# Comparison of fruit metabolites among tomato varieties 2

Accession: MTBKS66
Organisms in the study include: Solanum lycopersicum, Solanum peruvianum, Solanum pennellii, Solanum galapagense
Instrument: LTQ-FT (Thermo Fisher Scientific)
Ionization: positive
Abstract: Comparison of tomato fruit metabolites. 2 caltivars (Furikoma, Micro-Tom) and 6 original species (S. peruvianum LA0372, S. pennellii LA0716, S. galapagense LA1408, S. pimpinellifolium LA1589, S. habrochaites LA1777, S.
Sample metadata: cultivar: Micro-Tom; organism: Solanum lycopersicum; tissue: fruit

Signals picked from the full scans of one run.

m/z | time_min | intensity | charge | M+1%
236.178 | 36.21 | 5.2e3 | - | -
862.547 | 36.24 | 9.4e3 | - | -
378.020 | 36.24 | 5.0e3 | - | -
609.313 | 36.24 | 3.7e3 | - | -
249.207 | 36.27 | 3.5e4 | - | -
142.098 | 36.27 | 2.7e4 | - | -
327.006 | 36.27 | 1.6e4 | - | -
611.277 | 36.27 | 7.7e3 | - | -
253.087 | 36.30 | 2.3e4 | - | -
236.184 | 36.33 | 6.3e4 | - | -
1069.520 | 36.33 | 1.0e4 | - | -
740.524 | 36.33 | 7.9e3 | - | -
812.420 | 36.33 | 7.6e3 | - | -
704.415 | 36.36 | 2.5e4 | 1 | 44
330.009 | 36.36 | 7.9e3 | - | -
309.998 | 36.39 | 1.4e4 | - | -
539.618 | 36.39 | 1.2e4 | - | -
329.006 | 36.45 | 6.6e4 | - | -
345.283 | 36.45 | 5.6e3 | - | -
833.520 | 36.48 | 8.9e3 | - | -
469.348 | 36.48 | 8.8e3 | - | -
359.745 | 36.48 | 8.1e3 | - | -
236.178 | 36.48 | 3.3e3 | - | -
224.186 | 36.51 | 8.9e3 | - | -
540.956 | 36.51 | 6.7e3 | - | -
267.236 | 36.51 | 5.8e3 | - | -
143.060 | 36.51 | 5.4e3 | - | -
377.042 | 36.58 | 6.9e4 | - | -
810.399 | 36.61 | 3.4e4 | - | -
142.098 | 36.61 | 2.8e4 | - | -
760.603 | 36.61 | 3.6e3 | - | -
518.325 | 36.65 | 2.4e4 | - | -
759.557 | 36.65 | 7.5e3 | - | -
341.251 | 36.68 | 6.1e3 | - | -
758.588 | 36.68 | 6.1e3 | - | -
309.181 | 36.71 | 3.9e4 | - | -
253.086 | 36.71 | 2.1e4 | - | -
760.514 | 36.71 | 4.7e3 | - | -
876.430 | 36.74 | 2.6e4 | - | -
268.151 | 36.74 | 2.0e4 | - | -
758.554 | 36.74 | 1.1e4 | - | -
1125.687 | 36.74 | 9.3e3 | - | -
329.005 | 36.74 | 9.0e3 | - | -
226.107 | 36.77 | 2.0e4 | - | -
239.212 | 36.77 | 1.2e4 | - | -
502.328 | 36.77 | 1.1e4 | - | -
376.024 | 36.77 | 5.4e3 | - | -
760.603 | 36.86 | 5.9e3 | - | -
1124.646 | 36.86 | 5.8e3 | - | -
381.036 | 36.89 | 2.1e4 | - | -
309.998 | 36.89 | 1.9e4 | - | -
649.359 | 36.89 | 1.7e4 | - | -
308.001 | 36.89 | 1.7e4 | - | -
266.233 | 36.93 | 3.4e4 | - | -
494.325 | 36.93 | 1.7e4 | - | -
782.552 | 36.93 | 4.5e3 | - | -
142.098 | 36.96 | 2.5e4 | - | -
760.570 | 36.96 | 1.0e4 | - | -
546.279 | 36.96 | 8.1e3 | - | -
541.615 | 36.99 | 1.1e4 | - | -
341.251 | 36.99 | 7.1e3 | - | -
1102.666 | 37.02 | 8.9e3 | - | -
654.435 | 37.02 | 7.0e3 | - | -
810.951 | 37.02 | 5.7e3 | - | -
249.206 | 37.08 | 3.3e4 | - | -
142.095 | 37.08 | 4.5e3 | - | -
142.098 | 37.11 | 2.2e4 | - | -
198.185 | 37.11 | 9.3e3 | - | -
236.186 | 37.11 | 6.8e3 | - | -
1101.662 | 37.14 | 1.0e4 | - | -
380.042 | 37.14 | 6.6e3 | - | -
478.268 | 37.14 | 5.7e3 | - | -
253.086 | 37.16 | 1.9e4 | - | -
607.266 | 37.16 | 1.3e4 | - | -
355.369 | 37.19 | 2.3e4 | - | -
786.586 | 37.19 | 1.2e4 | - | -
810.886 | 37.22 | 9.6e3 | - | -
207.159 | 37.22 | 8.4e3 | - | -
540.939 | 37.25 | 1.6e4 | - | -
1125.689 | 37.25 | 9.9e3 | - | -
1253.535 | 37.25 | 6.4e3 | - | -
266.234 | 37.28 | 2.8e4 | - | -
790.561 | 37.28 | 1.0e4 | - | -
760.571 | 37.31 | 1.2e4 | - | -
540.622 | 37.31 | 9.5e3 | - | -
376.023 | 37.31 | 7.0e3 | - | -
236.178 | 37.35 | 4.2e3 | - | -
377.042 | 37.38 | 7.2e4 | - | -
546.279 | 37.38 | 9.5e3 | - | -
698.484 | 37.38 | 8.6e3 | - | -
812.421 | 37.38 | 8.5e3 | - | -
469.361 | 37.38 | 4.6e3 | - | -
308.001 | 37.41 | 1.8e4 | - | -
1103.706 | 37.41 | 1.4e4 | - | -
1118.689 | 37.41 | 7.8e3 | - | -
540.956 | 37.41 | 7.1e3 | - | -
309.998 | 37.44 | 1.6e4 | - | -
143.118 | 37.44 | 8.2e3 | - | -
782.553 | 37.44 | 7.2e3 | - | -
810.343 | 37.44 | 5.4e3 | - | -
